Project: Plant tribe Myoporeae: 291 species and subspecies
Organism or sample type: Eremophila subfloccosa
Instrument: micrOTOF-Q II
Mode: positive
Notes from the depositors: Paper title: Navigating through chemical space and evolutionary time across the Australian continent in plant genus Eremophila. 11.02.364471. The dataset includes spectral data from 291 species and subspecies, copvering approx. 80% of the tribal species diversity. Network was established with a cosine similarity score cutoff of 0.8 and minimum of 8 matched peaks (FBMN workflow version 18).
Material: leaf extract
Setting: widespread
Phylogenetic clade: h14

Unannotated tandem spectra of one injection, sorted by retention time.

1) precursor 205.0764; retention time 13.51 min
91.0547 58
105.0695 68
107.0496 77
115.0532 28
128.0623 52
131.0859 36
132.0564 49
133.0642 65
144.0556 35
145.0639 41
146.0728 77
159.0825 39
161.0981 53
187.0753 100

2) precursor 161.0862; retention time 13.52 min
79.0548 15
91.0527 37
103.0539 17
105.0695 52
107.0487 100
117.0714 13
121.0641 24
128.0622 16
131.0492 43
132.0576 65
133.0625 33
133.0978 13
145.0624 24
146.0744 54

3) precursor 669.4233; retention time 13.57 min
191.0701 3
205.0854 46
206.0885 5
219.1010 3
317.2099 100
318.2129 20
335.2202 46
336.2247 9

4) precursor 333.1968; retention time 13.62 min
133.0643 3
147.0796 7
161.0963 41
162.0978 3
165.0554 4
175.1131 4
177.0534 5
187.0738 18
189.0911 5
191.0697 17
205.0857 100
206.0928 4
215.1435 6
219.1034 10

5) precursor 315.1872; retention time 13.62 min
107.0489 14
121.0641 8
133.0644 23
147.0817 20
159.0808 12
161.0962 100
173.0577 9
177.0536 10
187.0762 48
189.0904 10
191.0695 23
205.0861 71
215.1439 9
219.0976 9

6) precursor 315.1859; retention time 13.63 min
107.0507 10
121.0656 8
133.0637 24
147.0800 22
159.0806 9
161.0964 100
173.0602 9
177.0548 11
187.0748 52
189.0921 12
191.0684 20
205.0859 69
215.1408 9
219.1013 10

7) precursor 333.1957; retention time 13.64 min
133.0652 5
147.0794 6
161.0961 50
177.0541 5
187.0754 16
189.0920 6
191.0688 19
201.1227 4
205.0856 100
206.0929 6
215.1407 7
219.1003 10
271.2043 4
315.1937 6

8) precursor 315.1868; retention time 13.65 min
107.0492 9
133.0654 13
133.0984 8
143.0831 10
147.0790 18
159.0819 10
161.0961 100
175.1118 9
177.0564 9
187.0767 37
189.0907 17
191.0701 18
205.0851 63
215.1412 10

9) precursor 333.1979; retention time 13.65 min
147.0809 5
161.0967 50
165.0561 4
177.0551 8
187.0750 22
189.0909 8
191.0703 19
201.1253 5
205.0860 100
206.0914 7
215.1423 9
219.1004 11
271.2034 6
315.1942 8

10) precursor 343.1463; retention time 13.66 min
69.0690 12
83.0145 18
95.0843 34
227.0693 18
231.0646 30
241.0851 25
243.0669 25
244.0726 40
245.0802 100
246.0816 12
257.0789 38
279.1360 29
307.1316 16
325.1439 34

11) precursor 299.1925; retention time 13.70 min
105.0686 27
109.0981 8
139.0836 5
147.0810 18
159.0785 13
161.0929 16
173.0970 13
175.1123 8
186.0981 6
189.1289 100
190.1268 26
201.1269 26
202.1305 6
243.1376 12

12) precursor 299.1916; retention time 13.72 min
105.0683 23
109.1019 6
147.0791 15
159.0822 9
161.0983 9
173.0955 10
175.1113 13
189.1281 100
190.1311 14
201.1282 33
202.1322 4
215.1304 4
225.1361 4
243.1384 4

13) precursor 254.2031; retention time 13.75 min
71.0490 51
81.0699 22
93.0700 39
95.0851 19
105.0697 52
107.0848 61
119.0855 42
121.0994 19
145.1019 31
147.1148 62
159.1161 32
161.1333 100
163.1140 22
219.1738 19

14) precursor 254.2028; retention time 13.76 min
71.0493 24
91.0542 13
93.0686 35
95.0868 12
105.0692 51
107.0851 36
119.0850 47
121.1020 16
133.1010 17
145.1010 26
147.1147 25
159.1154 25
161.1316 100
201.1672 13

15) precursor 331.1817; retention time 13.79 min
171.0800 23
185.0948 31
199.1094 15
211.1101 17
213.1261 62
225.0913 15
225.1263 24
239.1382 18
253.1259 15
253.1644 15
255.1342 14
269.1882 100
270.1917 26
313.1790 30

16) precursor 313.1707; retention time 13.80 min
145.0637 39
159.0797 81
171.0797 86
173.0943 40
185.0961 82
187.0757 50
197.0963 37
199.1123 48
201.1255 36
211.1113 42
213.1297 100
225.1274 45
227.1386 41
269.1852 49

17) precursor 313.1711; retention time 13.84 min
159.0803 52
161.0951 30
171.0786 83
185.0555 30
185.0955 59
187.0746 56
189.0898 39
199.1174 41
201.1227 31
211.1123 63
213.1276 100
214.1304 40
225.1239 38
269.1902 32

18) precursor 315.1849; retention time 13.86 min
133.0626 22
147.0788 24
159.0802 31
160.0855 17
161.0945 100
173.0884 16
175.1084 17
185.0965 17
187.0744 48
189.0916 33
191.0692 17
201.1253 27
205.0860 34
213.1225 30

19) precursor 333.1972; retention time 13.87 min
161.0958 83
175.1127 21
187.0734 36
189.0897 59
191.0715 16
201.1223 17
205.0854 100
213.1268 15
215.1417 47
259.1234 15
269.1863 33
270.1895 23
271.2057 39
315.1942 55

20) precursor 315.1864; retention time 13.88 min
133.0644 23
147.0837 25
159.0785 22
160.0851 18
161.0965 100
171.0790 18
173.0972 19
175.0771 19
185.0950 20
187.0740 34
188.0791 19
189.0905 45
205.0837 39
215.1419 21

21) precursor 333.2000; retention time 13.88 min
159.0848 25
161.0969 74
175.0736 25
175.1064 21
187.0754 29
189.0922 57
191.0681 27
201.1290 23
205.0864 100
213.1332 17
215.1443 51
269.1887 25
271.2048 42
315.1937 56

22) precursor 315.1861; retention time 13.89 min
133.0646 21
146.0729 18
147.0805 33
159.0801 28
161.0961 100
162.0992 15
173.0927 18
175.0735 19
175.1153 13
187.0747 30
189.0880 45
201.1270 17
205.0860 27
215.1406 26

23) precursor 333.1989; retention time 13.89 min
147.0808 23
159.0818 21
161.0972 97
175.0760 18
175.1087 21
187.0768 31
189.0901 85
191.0703 32
201.1280 30
205.0858 100
215.1423 53
217.0835 14
271.2043 33
315.1916 44

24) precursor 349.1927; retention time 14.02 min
69.0680 14
189.0544 23
201.0526 20
203.0690 100
204.0722 11
207.0611 15
215.0657 10
217.0842 20
221.0803 49
229.0838 13
231.1145 8
235.1037 14
313.1785 19
331.1960 8

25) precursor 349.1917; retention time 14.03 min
69.0700 18
177.0869 15
189.0541 39
201.0541 20
203.0688 100
204.0765 14
207.0593 24
215.0712 14
217.0858 43
221.0800 64
229.0841 18
257.1154 21
313.1763 18
331.1849 13

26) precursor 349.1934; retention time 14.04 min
69.0696 22
189.0533 35
201.0545 29
203.0692 100
204.0724 26
207.0632 13
217.0813 25
221.0807 57
229.0800 15
231.1297 14
235.0980 10
243.1067 13
257.1170 15
313.1848 17

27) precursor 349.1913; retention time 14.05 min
69.0696 9
189.0553 24
201.0592 15
203.0705 100
204.0768 8
207.0663 18
217.0902 21
219.0605 13
221.0818 60
229.0866 9
243.1055 9
257.1134 13
313.1803 14
331.1996 10

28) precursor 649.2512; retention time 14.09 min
501.1157 58
614.2700 17
614.3179 26
631.2451 100
632.2499 60

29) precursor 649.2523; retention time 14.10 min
341.1558 2
501.1241 5
613.2477 7
613.2974 5
614.2205 3
631.2538 32
632.2563 14
633.0385 3
649.2604 100

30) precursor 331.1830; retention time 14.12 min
133.0638 13
145.0695 12
147.0799 11
159.0790 32
161.0601 18
161.0926 28
175.0752 24
175.1099 28
187.1131 48
189.0910 34
201.1273 17
203.1067 100
204.1076 18
215.1095 18

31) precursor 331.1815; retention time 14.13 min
133.0634 12
145.0643 15
147.0804 9
159.0822 21
161.0595 18
161.0957 21
175.0789 12
175.1109 28
187.1118 50
189.0891 25
201.1261 22
203.1059 100
211.1147 10
215.1055 27

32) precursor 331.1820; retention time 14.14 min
109.1009 10
133.0633 18
145.0653 13
159.0789 19
161.0579 17
161.0948 23
175.0762 19
175.1119 27
187.1100 44
189.0897 26
201.1268 20
203.1067 100
204.1099 14
215.1055 18

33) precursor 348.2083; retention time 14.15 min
147.0787 9
159.0821 8
161.0587 10
161.0954 12
175.0759 13
175.1148 8
187.1156 27
189.0900 12
201.0860 8
201.1284 9
203.1055 100
204.1119 21
215.1042 9
313.1764 8

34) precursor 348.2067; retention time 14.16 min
133.0653 8
159.0791 9
161.0575 10
161.0926 10
175.0755 13
175.1107 15
187.1140 34
189.0920 14
203.1068 100
204.1134 12
215.1057 16
217.0925 7
257.1943 8
313.1856 9

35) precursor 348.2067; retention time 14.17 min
133.0664 8
159.0809 9
161.0934 11
175.0787 7
175.1084 16
187.0769 6
187.1106 43
189.0918 11
201.1229 9
203.1057 100
204.1098 17
215.1044 13
257.1161 8
257.1897 8

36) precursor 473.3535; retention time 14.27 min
135.1153 5
163.1097 3
181.1230 38
182.1294 4
191.1810 34
192.1800 10
219.1736 26
220.1777 6
237.1849 100
238.1909 18
340.1317 2
457.2473 2

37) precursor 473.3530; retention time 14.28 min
161.1220 2
163.1117 10
164.1402 2
181.1233 33
182.1191 3
191.1771 25
192.1793 6
219.1722 20
220.1776 4
237.1843 100
238.1873 10
239.1901 3

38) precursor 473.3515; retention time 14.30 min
135.1173 4
163.1061 6
181.1188 29
182.1204 6
191.1825 34
192.1795 6
219.1755 22
220.1878 4
237.1825 100
238.1880 16

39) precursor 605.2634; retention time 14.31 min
271.2008 1
475.1362 4
476.1640 2
476.2752 2
587.2543 6
587.3481 3
588.2600 2
605.2719 100

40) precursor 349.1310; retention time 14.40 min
69.0704 9
137.0550 8
163.0378 21
163.0737 10
181.0492 12
189.0536 24
203.0705 90
207.0670 11
217.0846 13
221.0794 100
231.1077 9
249.1129 9
315.1913 32
349.1342 18

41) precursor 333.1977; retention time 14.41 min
69.0695 10
97.0985 11
163.0409 14
163.0743 8
177.0750 8
181.0451 7
189.0625 12
203.0710 100
204.0711 19
205.0896 13
217.0948 7
221.0804 31
231.0981 10
231.1362 9

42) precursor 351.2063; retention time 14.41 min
137.0574 5
163.0403 12
165.0531 10
181.0473 15
189.0556 15
203.0697 100
204.0721 15
207.0661 14
217.0865 10
221.0792 69
222.0828 10
235.0970 6
315.1910 17
316.2004 6

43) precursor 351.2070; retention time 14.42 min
163.0382 12
165.0558 7
181.0481 12
189.0555 12
203.0690 100
204.0733 11
207.0645 9
217.0836 9
221.0808 63
222.0846 10
231.1008 4
235.0992 4
315.1952 15
316.1968 7

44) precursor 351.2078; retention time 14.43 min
163.0376 15
165.0545 8
181.0480 15
189.0531 16
203.0695 100
204.0716 14
207.0634 11
217.0826 8
221.0800 68
222.0842 11
231.0993 5
235.0974 8
315.1935 21
316.1981 5

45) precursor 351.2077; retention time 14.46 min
137.0584 4
163.0385 12
165.0550 8
181.0494 12
189.0536 15
203.0696 100
204.0730 13
207.0641 10
217.0870 8
221.0807 65
222.0845 8
235.0958 5
315.1951 17
333.2099 4

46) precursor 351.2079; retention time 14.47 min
137.0579 4
163.0386 11
165.0539 6
181.0496 12
189.0544 13
203.0692 100
204.0719 11
207.0657 8
217.0857 7
221.0802 69
222.0826 9
231.1008 4
315.1935 18
333.2039 4

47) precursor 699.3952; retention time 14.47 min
221.0786 20
222.0865 5
315.1873 6
316.2440 5
331.1931 5
332.1937 5
333.2070 100
334.2062 29
335.2022 4
349.1380 4
349.1895 9
351.2149 38
352.2231 8
665.4350 5

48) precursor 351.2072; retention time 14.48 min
69.0694 4
163.0382 11
165.0552 7
181.0500 12
189.0531 11
203.0695 100
204.0728 12
207.0659 7
217.0846 7
221.0799 67
222.0831 7
231.1039 4
315.1936 15
333.2031 4

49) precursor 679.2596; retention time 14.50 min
69.0352 29
111.0826 29
284.1746 27
313.1800 38
329.1797 31
531.1195 40
661.2477 75
661.2972 100
662.2545 88

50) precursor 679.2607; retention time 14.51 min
313.1808 18
349.1392 10
383.0830 11
661.2602 100
662.2530 39
662.3203 20

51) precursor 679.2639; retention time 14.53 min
531.1276 4
549.1347 1
643.2385 3
661.2591 20
661.4624 2
662.2723 8
663.2542 3
663.3871 2
679.2697 100

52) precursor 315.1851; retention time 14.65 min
95.0823 6
107.0489 8
133.0634 16
134.0635 6
147.0819 10
160.0158 6
160.0938 6
161.0979 100
162.0945 10
175.0794 14
189.0909 41
190.0892 10
190.1301 6
217.0683 6

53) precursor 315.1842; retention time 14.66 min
121.0619 7
128.0574 6
133.0661 15
143.0815 6
147.0790 18
161.0593 8
161.0961 100
162.1027 21
175.0723 19
187.0728 9
189.0920 38
190.0926 10
203.1092 8
205.0896 9

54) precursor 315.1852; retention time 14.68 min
107.0475 5
133.0640 14
133.1009 7
147.0779 26
159.0935 4
161.0615 5
161.0955 100
162.0961 20
175.0734 8
175.1059 6
189.0917 36
190.0934 7
203.1071 5
275.1353 6

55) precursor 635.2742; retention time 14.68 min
243.1173 3
315.1927 5
612.0086 3
635.2798 100

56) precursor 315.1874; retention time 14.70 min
133.0614 14
133.0985 5
147.0811 26
157.0941 5
161.0959 100
162.1017 15
175.0753 17
175.1124 8
176.0748 5
187.0694 4
189.0921 46
190.0972 7
203.1108 5
203.1454 4

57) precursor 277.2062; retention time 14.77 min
67.0540 26
77.0408 9
79.0534 76
81.0695 28
91.0562 17
93.0695 100
95.0848 23
105.0734 16
107.0831 45
109.1009 14
119.0891 10
121.1027 19
133.1023 9
135.1182 18

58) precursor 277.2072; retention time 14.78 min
67.0536 19
69.0679 10
79.0534 60
81.0689 17
91.0530 20
93.0701 100
95.0869 13
105.0692 25
107.0866 25
109.1079 9
119.0868 10
121.1008 63
133.0988 11
135.1174 29

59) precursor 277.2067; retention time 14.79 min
67.0531 18
69.0669 11
79.0542 55
81.0686 25
91.0561 19
93.0701 100
95.0832 30
105.0735 8
107.0859 49
109.1018 9
119.0860 12
121.1000 25
133.1025 9
135.1174 27

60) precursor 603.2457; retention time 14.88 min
474.8696 38
475.1325 100
476.1465 46
586.2704 41

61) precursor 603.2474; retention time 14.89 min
475.1466 8
476.1497 6
579.5015 5
603.2539 100

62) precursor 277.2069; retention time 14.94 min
67.0553 17
77.0409 7
79.0524 71
80.0577 8
81.0697 21
91.0536 23
93.0697 100
95.0844 15
107.0851 34
109.1008 16
119.0844 12
121.1008 35
133.1049 11
135.1167 23

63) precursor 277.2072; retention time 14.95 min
67.0539 20
69.0682 16
77.0383 15
79.0537 75
81.0700 28
91.0532 34
93.0698 100
95.0844 12
107.0855 28
109.1014 11
119.0906 13
121.1000 36
135.1161 18
149.1350 11

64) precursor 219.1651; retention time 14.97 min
69.0698 14
81.0671 11
91.0528 24
93.0691 12
95.0874 13
105.0699 22
109.1038 24
117.0696 26
119.0857 13
131.0866 22
145.1010 100
146.1010 11
159.1171 21
163.1116 52

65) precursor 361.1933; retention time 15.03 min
69.0701 6
160.0955 7
191.0681 17
201.0911 26
202.0902 8
205.0913 28
213.0999 10
219.0999 50
220.1085 9
233.1168 100
234.1260 15
245.1219 13
283.1614 8
311.1625 11

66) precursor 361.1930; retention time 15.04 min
159.0809 6
191.0697 17
201.0894 25
205.0870 14
213.0919 12
219.1009 52
220.1038 10
227.1021 6
231.1052 8
233.1161 100
234.1240 15
245.1178 19
246.1192 6
311.1649 7

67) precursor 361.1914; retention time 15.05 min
191.0729 10
201.0890 24
205.0891 11
213.0915 17
214.0873 7
219.1016 49
220.1061 9
227.1062 8
231.1019 10
233.1163 100
234.1191 24
245.1175 14
283.1659 12
311.1642 11

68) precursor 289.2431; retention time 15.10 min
81.0701 89
93.0690 72
95.0859 65
105.0697 27
107.0845 64
109.1013 46
119.0890 23
121.1011 88
123.1188 18
135.1165 60
149.1318 100
201.1647 20
215.1764 21
271.2419 26

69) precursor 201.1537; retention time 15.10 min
91.0559 8
95.0839 7
105.0684 42
117.0688 13
128.0573 5
129.0688 8
130.0778 23
131.0844 21
143.0878 5
144.0911 12
145.1004 100
146.1062 8
157.0996 5
159.1146 9

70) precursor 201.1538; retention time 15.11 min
91.0503 11
105.0691 27
107.0834 6
117.0697 13
119.0844 5
129.0714 5
130.0763 12
131.0844 19
144.0942 9
145.1005 100
146.1037 11
157.1002 7
159.1193 14
160.1187 5

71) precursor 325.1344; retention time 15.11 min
67.0519 19
81.0688 16
93.0710 15
95.0862 94
96.0877 11
109.1028 11
121.1012 40
135.1147 10
149.1331 14
161.1315 11
163.1423 12
230.0541 16
231.0649 100
232.0685 24

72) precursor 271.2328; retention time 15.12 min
69.0687 36
81.0694 85
95.0852 80
105.0687 59
107.0854 75
109.1007 100
119.0845 71
121.1002 49
145.1024 40
147.1166 49
159.1169 74
161.1322 64
201.1645 43
215.1793 52

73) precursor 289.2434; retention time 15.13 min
81.0697 89
93.0710 52
95.0847 66
105.0692 24
107.0853 65
109.1008 43
119.0854 25
121.1006 87
135.1174 52
149.1314 100
161.1335 24
163.1493 24
215.1810 22
271.2417 25

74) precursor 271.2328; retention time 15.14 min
81.0689 100
93.0688 53
95.0851 80
105.0705 62
107.0853 80
109.1008 88
119.0862 71
121.1008 70
145.1004 50
147.1161 67
159.1178 81
161.1317 76
201.1620 54
215.1811 49

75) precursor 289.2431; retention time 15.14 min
81.0698 91
93.0697 55
95.0854 66
105.0685 28
107.0854 73
109.1003 72
121.1016 88
123.1163 26
135.1157 61
149.1322 100
159.1167 26
161.1312 35
163.1465 27
271.2410 35

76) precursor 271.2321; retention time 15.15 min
81.0689 100
93.0697 47
95.0855 80
105.0704 55
107.0861 67
109.1012 74
119.0859 50
121.1008 73
147.1153 61
149.1329 46
159.1160 66
161.1326 54
201.1620 55
215.1824 48

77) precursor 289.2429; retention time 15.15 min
81.0691 100
93.0696 68
95.0848 55
107.0845 68
109.1005 56
119.0852 24
121.1006 85
123.1156 25
135.1161 61
147.1158 29
149.1319 95
161.1309 28
215.1772 24
271.2386 31

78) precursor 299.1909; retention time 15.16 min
129.0694 26
131.0840 71
143.0858 82
145.0986 38
157.1021 25
175.0748 59
187.0745 50
199.1453 26
201.0947 37
203.1089 28
215.1059 48
225.1257 100
243.1394 85
244.1380 30

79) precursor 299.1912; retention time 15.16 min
69.0694 40
117.0696 36
129.0708 47
131.0845 92
143.0863 100
145.0990 34
157.1007 42
175.0748 72
187.0728 70
189.0904 38
201.0913 51
215.1047 45
225.1259 97
243.1394 91

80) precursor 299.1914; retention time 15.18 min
69.0698 43
117.0696 28
129.0699 31
131.0860 74
143.0843 82
157.1003 28
175.0741 64
187.0748 57
189.0901 28
201.0890 40
203.1085 29
215.1058 36
225.1258 100
243.1358 77

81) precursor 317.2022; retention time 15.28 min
69.0685 20
147.0788 40
159.1153 27
161.0962 97
162.0981 21
173.0960 25
187.1099 35
201.1521 20
205.0863 48
215.1418 60
229.1601 65
230.1603 23
243.2084 100
271.2031 79

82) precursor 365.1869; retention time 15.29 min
69.0677 14
187.0771 6
205.0874 4
206.0909 3
215.0601 3
219.0649 100
219.1519 3
220.0718 12
221.0713 5
221.1034 4
233.1225 5
237.0704 23
238.0795 7
239.0897 3

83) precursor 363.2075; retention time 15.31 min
69.0691 10
173.0609 4
187.0719 21
205.0870 24
206.0970 4
219.0665 93
219.0964 100
220.0761 7
220.1054 11
233.1188 9
237.0752 23
285.1904 8
286.1920 5
313.1714 4

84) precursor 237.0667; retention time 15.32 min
79.0546 9
81.0702 4
93.0701 8
107.0838 7
121.0651 8
133.1020 4
135.1172 4
145.0678 6
163.1082 5
173.0596 7
191.0711 5
204.0444 11
219.0668 100
220.0737 14

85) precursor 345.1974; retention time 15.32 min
105.0696 7
159.0843 8
160.0957 8
173.0636 16
187.0738 100
188.0824 14
191.0687 8
201.0917 8
205.0870 21
219.1016 95
220.1063 21
229.1224 8
233.1169 9
285.1873 17

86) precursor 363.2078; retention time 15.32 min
69.0699 7
187.0747 21
191.0732 4
205.0853 22
206.0874 5
219.0666 71
219.0984 100
220.0666 6
220.1081 7
233.1117 7
237.0739 17
261.1497 4
285.1868 5
313.1844 4

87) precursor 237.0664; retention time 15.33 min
93.0689 9
105.0672 6
117.0726 5
121.0652 11
123.0791 8
135.1164 5
145.0652 10
151.0720 5
161.1360 6
173.0587 9
177.0164 5
190.0326 4
219.0661 100
220.0720 9

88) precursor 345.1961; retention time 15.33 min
159.0772 11
160.0893 6
173.0622 6
175.1122 14
187.0759 100
188.0800 11
191.0702 6
201.0917 11
205.0855 23
206.0854 7
215.1094 6
219.1026 71
220.1006 7
233.1127 7

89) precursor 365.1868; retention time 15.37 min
69.0690 12
187.0731 5
188.0788 2
205.0833 4
219.0645 100
220.0690 18
233.1199 4
237.0778 15
238.0851 2

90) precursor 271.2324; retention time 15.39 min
69.0703 45
81.0696 54
95.0849 100
105.0698 60
107.0857 56
109.1012 66
119.0856 73
121.1006 49
145.1018 62
147.1153 40
159.1169 95
161.1312 49
173.1315 45
215.1782 42

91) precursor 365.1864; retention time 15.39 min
69.0694 12
187.0752 3
205.0884 4
219.0650 100
220.0722 15
233.1094 2
237.0732 23
238.0789 2
